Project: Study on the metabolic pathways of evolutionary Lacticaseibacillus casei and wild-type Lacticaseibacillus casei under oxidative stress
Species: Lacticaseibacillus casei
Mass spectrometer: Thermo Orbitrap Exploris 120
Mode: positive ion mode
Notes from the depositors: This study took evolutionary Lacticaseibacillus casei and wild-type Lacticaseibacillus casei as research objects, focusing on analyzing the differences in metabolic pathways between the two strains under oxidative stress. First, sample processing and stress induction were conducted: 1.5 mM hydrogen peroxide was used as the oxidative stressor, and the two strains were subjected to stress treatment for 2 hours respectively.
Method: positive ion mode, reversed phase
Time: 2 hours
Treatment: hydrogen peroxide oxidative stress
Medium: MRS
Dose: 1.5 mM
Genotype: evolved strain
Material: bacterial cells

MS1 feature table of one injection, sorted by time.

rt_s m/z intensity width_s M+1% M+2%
195 292.139 3.5e6 4 - -
195 811.893 3.5e6 2 102 -
195 316.187 3.5e6 4 - -
195 849.380 2.3e6 2 36 -
195 561.799 6.2e6 3 80 -
195 305.157 5.5e6 2 - -
195 352.150 4.6e6 2 - -
195 360.223 3.9e6 3 - -
195 470.225 3.3e6 2 - -
195 775.714 3.1e6 3 - -
195 346.234 2.8e6 2 - -
195 851.409 2.6e6 3 85 -
195 554.246 2.4e6 3 - -
195 636.303 2.3e6 3 - -
195 750.360 2.3e6 3 61 -
195 525.304 2.3e6 1 - -
195 271.177 2.2e6 2 - -
195 382.161 2.0e6 3 - -
195 407.192 2.0e6 2 - -
195 592.784 1.9e6 4 - -
195 712.836 1.9e6 3 80 -
195 316.212 8.4e6 2 - -
195 774.363 7.5e6 2 61 -
195 848.750 5.0e6 3 125 -
195 295.165 3.0e6 2 - -
195 197.128 2.8e6 2 - -
195 883.760 2.8e6 3 154 -
195 814.396 2.7e6 2 49 -
195 808.417 2.7e6 2 88 -
195 373.281 2.2e6 4 - -
195 315.204 2.1e6 3 - -
195 775.858 2.1e6 4 - -
196 846.880 1.2e7 2 81 -
196 330.166 9.0e6 2 16 -
196 665.315 4.2e6 2 38 -
196 114.091 3.5e6 2 - -
196 294.145 3.5e6 2 - -
196 333.160 2.4e6 2 - -
196 778.719 2.3e6 3 - -
196 682.323 2.1e6 3 - -
196 261.123 9.2e6 2 17 -
196 642.310 6.7e6 2 36 -
196 468.744 6.6e6 2 55 -
196 721.695 4.8e6 3 106 -
196 417.235 2.8e6 6 - -
196 321.658 2.8e6 2 32 -
196 756.877 2.7e6 3 98 -
196 322.666 2.3e6 2 44 -
196 776.048 2.3e6 3 - -
196 415.219 2.2e6 4 - -
196 649.998 2.1e6 2 108 -
196 728.370 2.0e6 3 - -
196 618.324 1.9e6 2 65 -
196 388.254 1.9e6 3 - -
196 412.735 1.8e6 2 - -
196 300.192 8.1e6 7 15 -
196 598.320 7.0e6 2 30 -
196 289.646 7.0e6 2 25 -
196 770.049 5.7e6 3 93 -
196 669.005 5.7e6 3 104 -
196 842.901 5.0e6 2 78 -
196 433.740 3.7e6 2 54 -
196 568.310 3.6e6 2 - -
196 782.866 2.8e6 2 90 -
196 769.718 2.5e6 3 - -
196 515.283 2.3e6 3 - -
196 936.481 2.0e6 2 - -
196 500.241 8.4e6 2 59 -
196 229.118 7.6e6 2 - -
196 385.730 4.5e6 2 57 -
196 418.219 4.1e6 3 52 -
196 835.435 3.4e6 3 53 -
196 504.244 2.8e6 1 - -
196 399.236 2.7e6 2 - -
196 338.135 2.6e6 3 - -
196 353.164 2.5e6 2 - -
196 956.472 1.9e6 1 - -
196 211.108 1.9e6 2 - -
196 682.819 1.9e6 4 - -
197 824.411 1.1e7 3 117 -
197 474.256 9.0e6 2 22 -
197 673.353 7.8e6 2 - -
197 602.646 5.6e6 3 61 -
197 623.789 4.8e6 2 56 -
197 387.224 4.3e6 5 - -
197 637.323 3.9e6 2 84 -
197 227.139 2.9e6 2 - -
197 389.709 2.8e6 3 38 -
197 204.123 2.7e6 2 - -
197 525.291 2.3e6 2 77 -
197 667.840 2.0e6 3 74 -
197 366.208 1.4e7 2 45 -
197 778.413 5.9e6 3 45 14
197 874.454 5.6e6 3 97 -
197 265.155 4.9e6 2 - -
197 472.277 2.6e6 3 - -
197 191.626 2.6e6 4 - -
197 553.302 2.6e6 1 - -
197 187.144 1.3e7 3 22 -
197 639.328 1.3e7 2 69 -
